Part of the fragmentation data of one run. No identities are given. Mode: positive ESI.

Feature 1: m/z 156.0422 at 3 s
* 54.0725 <134>
* 54.9966 <141>
* 55.9352 <170>
* 63.0419 <142>
* 72.9378 <3252>
* 73.9382 <188>
* 74.0971 <1960>
* 81.0436 <154>
* 90.9484 <1053>
* 108.9590 <418>
* 113.9640 <4268>
* 114.9655 <228>
* 115.9645 <268>
* 130.0633 <1471>
* 131.9744 <2961>
* 132.9584 <209>
* 132.9759 <332>
* 133.9750 <218>
* 156.0421 <10000>

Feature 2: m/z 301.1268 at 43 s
* 70.0658 <1014>
* 72.0815 <637>
* 86.0970 <2240>
* 110.8978 <697>
* 168.1056 <703>
* 172.7940 <685>
* 234.9007 <760>
* 301.1255 <10000>

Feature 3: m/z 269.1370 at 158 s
* 70.9884 <557>
* 105.0706 <880>
* 118.0474 <681>
* 251.1780 <938>
* 269.1358 <10000>

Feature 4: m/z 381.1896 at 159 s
* 57.0308 <4099>
* 70.0658 <7887>
* 71.9368 <5504>
* 72.0815 <5856>
* 84.0454 <5397>
* 84.0814 <5647>
* 86.0969 <8722>
* 120.0813 <6998>
* 129.1022 <5938>
* 182.0680 <4783>
* 208.1452 <5872>
* 230.1755 <6532>
* 244.1903 <10000>
* 309.9727 <6114>
* 346.2352 <6687>
* 364.2477 <9672>

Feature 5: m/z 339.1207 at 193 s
* 69.0465 <82>
* 83.0860 <119>
* 95.0855 <96>
* 101.0597 <104>
* 106.8465 <95>
* 107.0496 <144>
* 108.9903 <95>
* 126.0916 <150>
* 127.0376 <97>
* 145.1005 <131>
* 186.1040 <159>
* 259.1345 <141>
* 315.6608 <115>
* 320.1862 <168>
* 321.1689 <140>
* 323.7078 <116>
* 339.1194 <10000>

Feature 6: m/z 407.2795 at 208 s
* 70.0660 <2727>
* 95.0856 <3677>
* 99.9566 <2704>
* 119.0856 <2723>
* 199.1487 <3548>
* 219.1373 <2872>
* 241.1946 <7253>
* 269.1898 <4014>
* 287.2001 <10000>
* 353.2470 <6572>
* 389.2035 <4314>

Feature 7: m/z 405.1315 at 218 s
* 54.0186 <541>
* 85.1084 <646>
* 95.0861 <742>
* 120.0812 <923>
* 133.1009 <1129>
* 145.1024 <818>
* 159.1175 <1048>
* 253.1926 <850>
* 293.7090 <756>
* 348.8701 <762>
* 351.2304 <1162>
* 368.2324 <883>
* 369.2395 <1221>
* 387.2543 <858>
* 405.1320 <10000>

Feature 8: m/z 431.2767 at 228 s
* 69.0706 <711>
* 81.0703 <923>
* 105.0708 <516>
* 107.0858 <1016>
* 109.1014 <1708>
* 121.1005 <596>
* 133.1013 <512>
* 135.1171 <524>
* 145.1017 <717>
* 157.1015 <662>
* 171.1176 <553>
* 173.1323 <582>
* 197.1340 <475>
* 265.7180 <465>
* 269.1894 <1035>
* 376.2892 <501>
* 377.2812 <768>
* 387.8855 <502>
* 395.2941 <1432>
* 413.2625 <1047>
* 413.3083 <1243>
* 431.2749 <10000>

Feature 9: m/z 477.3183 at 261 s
* 81.0707 <615>
* 93.0704 <414>
* 95.0856 <391>
* 107.0860 <589>
* 111.0299 <331>
* 159.1175 <631>
* 169.0492 <1263>
* 199.1474 <426>
* 260.0385 <392>
* 312.7650 <415>
* 423.2534 <447>
* 459.2767 <772>
* 477.3210 <10000>

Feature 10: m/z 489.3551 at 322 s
* 81.0702 <944>
* 86.0970 <1005>
* 107.0199 <853>
* 121.1019 <760>
* 125.8413 <778>
* 132.1015 <1126>
* 133.1006 <828>
* 173.1314 <811>
* 333.0378 <761>
* 406.8189 <844>
* 412.2011 <876>
* 414.2163 <832>
* 457.8592 <872>
* 471.0724 <958>
* 489.3593 <10000>

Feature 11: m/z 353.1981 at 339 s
* 56.9654 <206>
* 101.9825 <216>
* 335.1893 <4211>
* 353.2000 <10000>

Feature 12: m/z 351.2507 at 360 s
* 55.7265 <543>
* 66.8294 <496>
* 72.2511 <602>
* 211.8203 <671>
* 218.5229 <637>
* 351.2504 <10000>

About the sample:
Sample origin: Rattus norvegicus
Mass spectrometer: Q Exactive
Extract: methanol-water methanol-water (1:1)
Method: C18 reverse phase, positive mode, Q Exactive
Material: feces
Strain: Sprague Dawley
Treatment: control diet
Time: time point 2
Latitude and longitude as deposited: 42.06 N, 87.67 W
Data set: ONR Primary - Stool and Plasma
MassIVE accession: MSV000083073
